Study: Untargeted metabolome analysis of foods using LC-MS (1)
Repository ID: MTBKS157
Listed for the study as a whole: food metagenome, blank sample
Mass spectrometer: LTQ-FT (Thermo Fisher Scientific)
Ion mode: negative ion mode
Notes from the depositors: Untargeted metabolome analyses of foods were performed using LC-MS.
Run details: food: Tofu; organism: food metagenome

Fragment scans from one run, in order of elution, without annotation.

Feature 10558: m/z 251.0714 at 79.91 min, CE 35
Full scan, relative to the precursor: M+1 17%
m/z,Abundance
123.0018,46
160.9523,63
179.1124,40
181.2196,28
189.2054,35
195.1667,59
206.0923,55
207.1140,138
208.1779,108
209.2413,220
214.7590,316
215.9079,63
221.2173,38
222.2199,88
223.1999,152
233.1246,157
235.2763,32
251.0744,999

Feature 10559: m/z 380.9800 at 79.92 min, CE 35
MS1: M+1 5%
m/z,Abundance
169.0054,316
230.8516,418
254.9923,153
260.9760,131
279.2044,130
280.2021,156
293.0104,145
295.2542,601
309.2522,301
312.3630,588
336.1259,350
337.3827,679
341.1679,260
343.0655,298
344.0284,211
345.2182,776
362.1025,355
363.1596,999

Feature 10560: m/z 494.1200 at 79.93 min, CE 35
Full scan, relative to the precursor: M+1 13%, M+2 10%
m/z,Abundance
455.1612,142
456.1919,999
457.2465,390
458.3025,668
475.5157,52

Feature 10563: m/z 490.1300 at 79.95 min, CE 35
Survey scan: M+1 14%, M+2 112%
m/z,Abundance
454.2057,999

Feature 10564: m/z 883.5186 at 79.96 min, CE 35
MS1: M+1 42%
m/z,Abundance
256.2434,31
311.3423,47
329.4102,999
330.3454,193
391.3806,97
465.2913,657
466.4149,106
553.4741,203
554.4183,82
571.4038,218
572.6334,102
627.4858,313
628.6237,101
645.3371,50
721.4844,118
722.5322,129
832.6761,43
865.6592,45

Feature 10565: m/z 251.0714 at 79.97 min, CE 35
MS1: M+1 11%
m/z,Abundance
85.0935,55
160.8280,148
165.1192,66
165.9551,58
167.1198,97
181.1141,59
183.1696,61
195.0746,131
201.1680,58
205.9880,122
207.0931,559
208.0182,224
209.1406,223
214.8674,999
216.0030,87
222.1788,353
223.0943,200
233.1350,216

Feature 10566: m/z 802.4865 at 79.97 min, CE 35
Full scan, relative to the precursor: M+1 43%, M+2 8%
m/z,Abundance
293.2174,647
294.3061,134
295.2697,60
311.3749,45
312.2256,41
327.3439,50
329.2367,999
330.3813,128
490.3700,97
491.3694,42
508.4572,71
526.3746,70
527.4598,40
767.6870,38
785.4279,31

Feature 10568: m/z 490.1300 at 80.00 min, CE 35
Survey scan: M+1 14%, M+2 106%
m/z,Abundance
452.2455,30
454.1868,999

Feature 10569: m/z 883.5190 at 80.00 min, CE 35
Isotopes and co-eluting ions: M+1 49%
m/z,Abundance
255.3151,38
329.3192,999
330.4104,177
391.2703,90
465.2892,369
466.4159,192
553.3795,115
571.4072,241
627.4319,367
628.4487,104
721.6888,56
722.5815,108
832.6325,60

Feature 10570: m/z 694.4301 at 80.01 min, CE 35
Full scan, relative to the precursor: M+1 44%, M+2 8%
m/z,Abundance
605.0242,38
631.3455,35
634.4597,999
648.4509,169

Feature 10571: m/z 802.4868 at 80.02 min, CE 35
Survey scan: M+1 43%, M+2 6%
m/z,Abundance
293.2964,817
294.2577,66
295.1869,68
311.3578,56
329.3441,999
330.3076,294
472.4621,41
490.2773,99
508.2446,75
526.4474,82
738.8836,33
757.3173,45

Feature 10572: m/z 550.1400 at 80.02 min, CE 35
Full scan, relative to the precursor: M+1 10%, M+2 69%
m/z,Abundance
201.9166,93
219.8763,654
279.7102,39
454.1812,999
460.1715,64
478.1934,76
504.0941,30
507.0405,36
512.2496,43
514.1201,353
514.9818,33
531.5198,30
532.3896,70

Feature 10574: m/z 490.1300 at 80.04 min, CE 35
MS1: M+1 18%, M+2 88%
m/z,Abundance
454.1919,999

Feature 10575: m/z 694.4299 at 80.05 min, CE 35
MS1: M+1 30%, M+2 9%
m/z,Abundance
633.9041,87
634.5811,999
648.2791,80

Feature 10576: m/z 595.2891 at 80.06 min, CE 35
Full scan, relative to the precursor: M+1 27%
m/z,Abundance
223.1296,540
241.0675,204
315.2509,140
333.1282,999
351.3422,51
399.2980,60
456.0914,43
495.2796,68
499.3252,168
500.1327,55
503.3521,355
523.0020,49
531.1555,354
549.2230,115
559.4847,49
565.4987,95
577.3251,57
578.6094,54

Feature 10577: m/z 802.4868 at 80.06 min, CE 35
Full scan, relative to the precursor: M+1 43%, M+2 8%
m/z,Abundance
293.2314,647
294.3172,116
295.3599,86
311.3215,92
329.2893,999
330.3778,150
490.2782,125
508.3445,54
526.3087,54
666.8895,33
742.9216,56
784.7477,35

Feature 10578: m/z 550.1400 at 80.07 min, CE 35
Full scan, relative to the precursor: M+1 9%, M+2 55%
m/z,Abundance
201.9618,181
219.8103,730
454.3104,999
476.2260,34
490.2589,31
504.2773,31
513.5341,94
514.1854,566
531.3095,83
532.1711,65

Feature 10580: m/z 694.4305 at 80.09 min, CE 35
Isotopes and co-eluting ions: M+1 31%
m/z,Abundance
634.5168,999
648.2714,88

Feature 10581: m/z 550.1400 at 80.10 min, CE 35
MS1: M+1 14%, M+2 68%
m/z,Abundance
201.8701,137
217.9515,37
219.8179,695
454.2960,999
460.3052,41
465.8953,32
478.4696,45
512.2985,56
513.6190,64
514.2610,347
532.1607,76

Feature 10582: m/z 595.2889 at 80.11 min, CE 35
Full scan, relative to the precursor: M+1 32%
m/z,Abundance
222.9827,863
241.1168,547
279.2758,338
314.9797,268
333.1671,999
383.0923,84
468.3685,77
499.2711,97
503.4216,550
521.3591,86
531.0067,420
548.6678,106
549.3385,127
551.3163,107
558.3644,92
559.1262,194
576.7859,79
577.4249,132

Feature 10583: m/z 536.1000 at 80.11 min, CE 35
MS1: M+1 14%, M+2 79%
m/z,Abundance
271.0940,37
279.7214,56
308.0528,39
349.9319,51
446.1241,68
464.3162,51
482.2597,63
491.9029,60
498.2068,156
500.0272,999
517.2878,58

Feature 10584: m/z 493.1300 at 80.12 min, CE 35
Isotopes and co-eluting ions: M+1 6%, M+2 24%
m/z,Abundance
454.2340,438
455.2551,313
456.2067,999
457.2007,527

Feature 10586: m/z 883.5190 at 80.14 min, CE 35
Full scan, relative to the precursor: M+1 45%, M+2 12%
m/z,Abundance
255.3196,53
329.2649,999
391.2971,120
465.4025,369
553.4042,157
571.3702,163
627.4279,363
703.6132,69
721.5143,146
832.5729,78
833.6231,56

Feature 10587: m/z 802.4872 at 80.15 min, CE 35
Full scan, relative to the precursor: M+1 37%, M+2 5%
m/z,Abundance
293.3292,728
295.3185,104
311.2035,131
329.3168,999
457.1075,65
470.9938,57
472.0869,132
490.3685,191
508.4927,34
526.4162,199
717.7968,31
741.4083,80
742.5665,95
747.1514,42
756.3067,38
779.3541,47
784.3588,60
786.3996,35

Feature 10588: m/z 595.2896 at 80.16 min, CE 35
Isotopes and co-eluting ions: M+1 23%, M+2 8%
m/z,Abundance
223.1164,700
241.1328,260
299.2076,59
315.1240,183
333.1953,999
346.9189,52
397.2494,40
423.9137,76
479.0977,69
481.0858,42
503.3829,416
521.3600,82
531.1411,276
534.6113,58
557.3089,59
558.7445,73
576.6547,104
577.4396,122

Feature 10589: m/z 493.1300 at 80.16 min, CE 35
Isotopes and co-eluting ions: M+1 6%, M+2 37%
m/z,Abundance
447.3503,51
454.2328,374
455.3083,499
456.3464,999
457.2493,916
458.3355,33

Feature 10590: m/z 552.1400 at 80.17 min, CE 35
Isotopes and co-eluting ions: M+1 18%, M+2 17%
m/z,Abundance
201.8913,60
203.9111,118
219.9529,327
220.9227,141
221.8626,677
222.8203,38
454.5093,113
455.2894,349
456.2896,999
475.4276,38
492.5176,40
502.3825,128
514.2206,294
515.2721,223
516.2298,318
528.3512,59
534.0753,40
536.5200,39

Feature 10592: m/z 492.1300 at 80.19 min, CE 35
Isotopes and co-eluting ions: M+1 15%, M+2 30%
m/z,Abundance
454.2360,441
455.2447,242
456.2175,999

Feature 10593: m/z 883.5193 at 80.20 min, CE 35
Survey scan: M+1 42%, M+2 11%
m/z,Abundance
255.2894,57
293.0149,40
327.1611,33
329.3651,999
391.2565,106
465.3609,370
553.5087,172
571.2488,125
627.4291,316
721.5312,68
832.4351,104
833.5774,137

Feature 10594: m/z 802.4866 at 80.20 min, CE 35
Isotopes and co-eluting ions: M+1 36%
m/z,Abundance
329.3312,999
490.2555,109
523.6871,49
526.1201,128
702.3597,38
713.5082,57
741.4833,79
756.1373,74
757.9479,55
781.7032,34
784.4004,39

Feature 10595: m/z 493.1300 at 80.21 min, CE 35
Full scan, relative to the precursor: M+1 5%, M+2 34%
m/z,Abundance
454.2609,483
455.2213,429
456.2285,999
457.2122,871
458.3196,53

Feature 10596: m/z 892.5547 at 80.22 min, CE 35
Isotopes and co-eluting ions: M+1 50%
m/z,Abundance
761.4547,243
832.5441,999
833.4193,53

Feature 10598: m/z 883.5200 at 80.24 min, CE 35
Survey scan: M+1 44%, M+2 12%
m/z,Abundance
293.2996,39
329.3685,999
391.4535,39
465.2970,451
553.4033,155
571.4918,85
626.9084,94
627.5150,245
645.5696,48
721.4815,64
832.5320,109
833.6602,112

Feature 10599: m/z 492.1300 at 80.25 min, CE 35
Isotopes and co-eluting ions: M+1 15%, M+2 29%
m/z,Abundance
454.1647,436
455.1833,181
456.1776,999

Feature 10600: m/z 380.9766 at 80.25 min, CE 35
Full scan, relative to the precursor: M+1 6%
m/z,Abundance
119.0654,765
168.9521,857
207.2330,162
230.9736,363
279.3292,110
312.2629,98
319.1409,97
321.1301,125
323.1895,125
334.8797,310
337.2311,230
342.1862,85
343.1927,113
344.3964,221
345.0800,89
353.2837,159
360.9984,203
363.0979,999

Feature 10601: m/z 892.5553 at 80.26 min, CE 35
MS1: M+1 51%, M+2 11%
m/z,Abundance
761.4998,183
832.4938,999
833.4828,33

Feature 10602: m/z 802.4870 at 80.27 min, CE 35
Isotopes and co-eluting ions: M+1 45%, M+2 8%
m/z,Abundance
293.3649,999
295.2716,173
327.1881,133
329.2725,979
433.3828,37
471.2589,36
490.2894,72
508.5458,71
526.4182,359
741.6785,74
766.4967,30
771.0372,43

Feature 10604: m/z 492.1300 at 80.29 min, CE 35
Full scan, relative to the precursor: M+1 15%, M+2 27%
m/z,Abundance
454.2480,446
455.2311,280
456.2761,999

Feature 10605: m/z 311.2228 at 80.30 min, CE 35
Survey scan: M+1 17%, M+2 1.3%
m/z,Abundance
169.1664,47
171.0830,65
181.1707,53
183.0742,102
197.0705,268
199.1042,81
201.0468,36
211.1943,282
227.1556,32
267.1814,55
275.3151,131
293.2578,999

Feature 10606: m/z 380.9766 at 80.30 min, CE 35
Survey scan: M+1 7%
m/z,Abundance
118.9635,536
168.8429,299
181.0186,317
231.0392,319
312.3016,292
313.2615,276
317.3596,151
335.3699,233
337.2424,359
342.2258,141
343.1727,232
344.1542,386
345.0662,714
352.3951,142
353.4028,166
361.0753,158
362.3821,429
363.2084,999

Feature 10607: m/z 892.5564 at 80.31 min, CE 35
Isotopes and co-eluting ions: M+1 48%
m/z,Abundance
761.4181,221
832.5201,999

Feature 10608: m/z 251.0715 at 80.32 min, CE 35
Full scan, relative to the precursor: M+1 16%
m/z,Abundance
123.1196,43
153.0310,38
160.9284,86
167.1961,73
181.0726,58
193.0440,56
195.1746,110
206.0034,176
207.0198,334
208.0911,180
209.1499,112
212.9255,37
214.8981,999
222.0630,93
223.1069,500
232.9203,167
234.8847,51
235.8890,67

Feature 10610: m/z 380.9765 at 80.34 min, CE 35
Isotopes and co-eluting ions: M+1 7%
m/z,Abundance
118.8934,999
153.8795,126
169.0696,693
224.9808,178
230.9652,779
253.1304,109
264.9778,102
280.1883,128
281.1034,162
307.9447,181
312.0166,150
336.2896,205
337.1971,385
340.2600,101
341.9705,110
344.7461,501
362.6567,897
363.3883,190

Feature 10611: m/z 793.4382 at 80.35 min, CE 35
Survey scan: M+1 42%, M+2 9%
m/z,Abundance
289.2221,79
329.3985,128
409.3416,139
453.6735,205
463.4039,93
465.3804,309
485.3597,517
507.8312,68
553.6297,115
643.5287,999
646.4610,69
661.2755,146
709.9879,77
747.1189,113
748.6201,78
756.5808,104
774.7336,144
776.1812,122

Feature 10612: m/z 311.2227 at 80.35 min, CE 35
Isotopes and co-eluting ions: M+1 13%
m/z,Abundance
169.1432,47
171.1637,34
181.1041,37
183.0759,101
197.1028,233
199.1440,92
211.1482,240
227.1373,35
249.2144,46
267.2166,34
275.2411,91
293.2415,999

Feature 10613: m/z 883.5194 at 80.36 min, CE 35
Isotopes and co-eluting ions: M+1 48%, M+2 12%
m/z,Abundance
255.2208,59
329.3403,999
330.2980,313
391.3154,152
465.3282,465
466.3947,191
553.3613,95
554.3198,95
571.2736,91
627.3340,347
628.3290,71
721.4905,121
722.6832,33
796.4861,52
824.3079,41
832.5337,156
833.4293,155
834.5613,74

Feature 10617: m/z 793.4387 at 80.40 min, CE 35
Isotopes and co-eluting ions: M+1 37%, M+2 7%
m/z,Abundance
409.3722,36
426.2222,45
444.4967,35
465.4891,155
467.5289,33
483.4680,62
485.5419,323
525.5355,33
553.5657,59
643.3987,999
661.4032,49
746.7867,94
747.6163,93
749.0253,38
757.6441,41
773.7271,51

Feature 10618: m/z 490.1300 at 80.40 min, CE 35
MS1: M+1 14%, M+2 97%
m/z,Abundance
454.1853,999

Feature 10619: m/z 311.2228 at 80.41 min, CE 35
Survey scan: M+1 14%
m/z,Abundance
169.0816,50
171.1603,42
181.1683,37
183.0015,142
197.0919,192
199.1306,68
211.1300,218
227.2524,34
249.1938,36
265.2215,32
267.3078,43
275.2889,127
293.3189,999

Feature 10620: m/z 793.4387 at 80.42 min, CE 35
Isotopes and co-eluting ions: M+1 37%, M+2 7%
m/z,Abundance
463.2328,48
465.4281,221
466.3579,44
485.4214,576
486.4053,158
553.7448,77
581.5173,113
643.4374,999
644.6036,326
646.3950,32
704.4193,35
748.5110,219
756.6449,36
776.4334,115

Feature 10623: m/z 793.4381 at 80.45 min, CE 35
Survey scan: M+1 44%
m/z,Abundance
226.8845,43
463.3899,84
465.5541,192
485.3076,370
485.9326,36
535.6802,41
553.5848,93
581.5601,111
599.3467,69
625.4290,40
643.4354,999
661.5074,91
746.5601,43
747.5348,111
748.3110,57
757.6901,30
774.8010,35

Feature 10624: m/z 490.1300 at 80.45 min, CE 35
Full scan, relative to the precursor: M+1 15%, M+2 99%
m/z,Abundance
454.2180,999

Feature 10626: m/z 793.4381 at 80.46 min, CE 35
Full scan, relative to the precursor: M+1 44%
m/z,Abundance
409.3049,72
454.3809,55
483.1467,58
485.3783,414
486.3855,248
507.4117,64
508.6146,85
555.5696,46
581.4283,85
600.4847,67
643.3980,999
644.4211,620
732.3550,45
747.9388,106
748.5940,195
756.0180,41
763.6959,43
776.5851,91

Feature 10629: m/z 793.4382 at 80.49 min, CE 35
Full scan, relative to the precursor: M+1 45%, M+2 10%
m/z,Abundance
453.5014,92
454.4432,70
464.9599,147
466.3863,88
485.4459,356
486.4064,124
507.6813,36
527.8348,51
553.3333,62
554.7221,39
581.3221,56
599.6220,43
643.4606,999
644.4771,271
661.6522,38
747.6633,80
748.5865,47
772.4070,36

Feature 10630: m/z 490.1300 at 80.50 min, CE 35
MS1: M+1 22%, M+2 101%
m/z,Abundance
453.6548,73
454.3000,999

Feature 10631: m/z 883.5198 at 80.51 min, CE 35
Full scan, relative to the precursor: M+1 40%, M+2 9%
m/z,Abundance
255.2772,54
329.2863,999
330.2338,174
391.2288,60
392.3333,33
465.3674,424
553.4433,89
571.6049,163
627.3199,293
628.4078,97
721.5489,122
722.4456,53
832.5279,255
833.5405,63
834.7582,76

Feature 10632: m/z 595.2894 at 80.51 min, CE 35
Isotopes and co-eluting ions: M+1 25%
m/z,Abundance
170.9218,99
223.0598,289
240.9847,157
315.1456,51
317.3889,43
333.1191,999
481.3085,32
503.3582,274
531.1764,90
548.7321,34
559.5000,50
577.6575,30

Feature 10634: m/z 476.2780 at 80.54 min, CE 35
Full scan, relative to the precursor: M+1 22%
m/z,Abundance
279.2734,999
280.2550,205

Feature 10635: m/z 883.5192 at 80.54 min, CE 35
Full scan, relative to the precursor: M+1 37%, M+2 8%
m/z,Abundance
255.2713,156
297.1721,42
329.2687,999
330.3211,254
391.3735,53
465.3770,387
466.3571,133
553.4867,175
554.5032,39
571.5047,145
574.9937,63
627.3586,330
628.4405,87
721.6120,191
722.4454,62
832.5071,151
833.6143,202
834.7274,70

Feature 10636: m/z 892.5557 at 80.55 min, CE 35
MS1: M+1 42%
m/z,Abundance
761.4062,83
762.4700,250
832.6772,400
833.6755,999
847.5883,58

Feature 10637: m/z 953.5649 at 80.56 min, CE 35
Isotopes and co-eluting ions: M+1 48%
m/z,Abundance
279.3091,999
476.4565,136
628.9446,137
636.6719,468
641.0168,728
659.5607,219
773.3795,259
791.3342,142
885.5212,189
890.1927,278
894.5263,278
908.2176,476
917.3757,371

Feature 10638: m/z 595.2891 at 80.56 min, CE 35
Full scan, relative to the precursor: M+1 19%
m/z,Abundance
213.0869,31
222.9319,421
224.0960,48
240.9928,198
265.2458,32
297.0929,59
301.3616,44
315.2267,207
333.0848,999
397.0079,67
407.4450,44
468.1254,31
476.2076,48
477.5484,32
503.2557,257
531.1766,343
549.2231,42
576.8585,82

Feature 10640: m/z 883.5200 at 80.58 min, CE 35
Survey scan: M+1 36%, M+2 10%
m/z,Abundance
329.2811,999
391.2724,47
465.2104,337
553.4935,94
571.3854,141
627.2774,292
645.4570,51
721.4320,165
832.5718,358
833.6129,250

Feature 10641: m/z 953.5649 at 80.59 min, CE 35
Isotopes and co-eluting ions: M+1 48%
m/z,Abundance
279.2285,258
476.4790,999
596.5486,99
627.1019,186
671.7046,344
729.3116,78
756.7711,420
773.7247,92
809.5244,58
885.4825,201
890.7258,99
892.2972,85
909.2261,136
919.6432,386
935.5417,547

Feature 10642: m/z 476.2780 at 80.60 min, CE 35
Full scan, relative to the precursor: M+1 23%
m/z,Abundance
279.3403,435
280.2989,999
281.3411,192

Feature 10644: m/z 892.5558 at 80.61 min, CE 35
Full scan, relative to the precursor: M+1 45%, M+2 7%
m/z,Abundance
761.6296,115
762.6009,200
832.7016,405
833.5830,999
834.4396,44

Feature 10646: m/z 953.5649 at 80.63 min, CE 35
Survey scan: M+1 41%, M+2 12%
m/z,Abundance
476.4501,999
499.4157,283
577.6826,110
610.8017,106
641.4670,230
666.7942,98
727.5296,82
795.5896,441
807.4527,356
841.0400,331
857.5689,358
879.4296,170
885.6971,276
895.5543,112
907.0580,244
917.0532,188
917.7070,626
935.6123,90

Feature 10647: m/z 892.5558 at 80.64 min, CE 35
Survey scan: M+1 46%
m/z,Abundance
761.5226,249
832.5117,999

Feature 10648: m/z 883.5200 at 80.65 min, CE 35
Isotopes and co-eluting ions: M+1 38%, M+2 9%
m/z,Abundance
255.1819,37
329.2627,999
391.3855,74
409.6756,63
465.2665,372
553.3923,244
571.5475,91
627.3385,373
721.5851,140
832.4863,413
833.5806,293

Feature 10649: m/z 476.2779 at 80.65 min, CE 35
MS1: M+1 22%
m/z,Abundance
279.2483,477
280.2865,999
281.2718,432

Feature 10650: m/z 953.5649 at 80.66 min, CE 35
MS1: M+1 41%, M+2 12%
m/z,Abundance
476.5289,388
477.3219,421
551.3828,218
568.4905,355
618.0015,196
679.1004,291
871.0046,247
936.9438,999

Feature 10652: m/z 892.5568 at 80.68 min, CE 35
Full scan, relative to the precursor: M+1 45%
m/z,Abundance
761.4630,257
832.4901,999

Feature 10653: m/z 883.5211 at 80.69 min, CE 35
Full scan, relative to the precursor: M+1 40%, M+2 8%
m/z,Abundance
293.2756,46
329.3905,999
391.4161,62
465.3163,296
553.3289,178
571.4575,151
627.3515,369
645.4471,47
721.4603,170
832.4805,353
833.5756,302

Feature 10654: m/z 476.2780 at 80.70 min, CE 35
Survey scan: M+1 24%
m/z,Abundance
279.3090,407
280.2644,999
281.2846,242
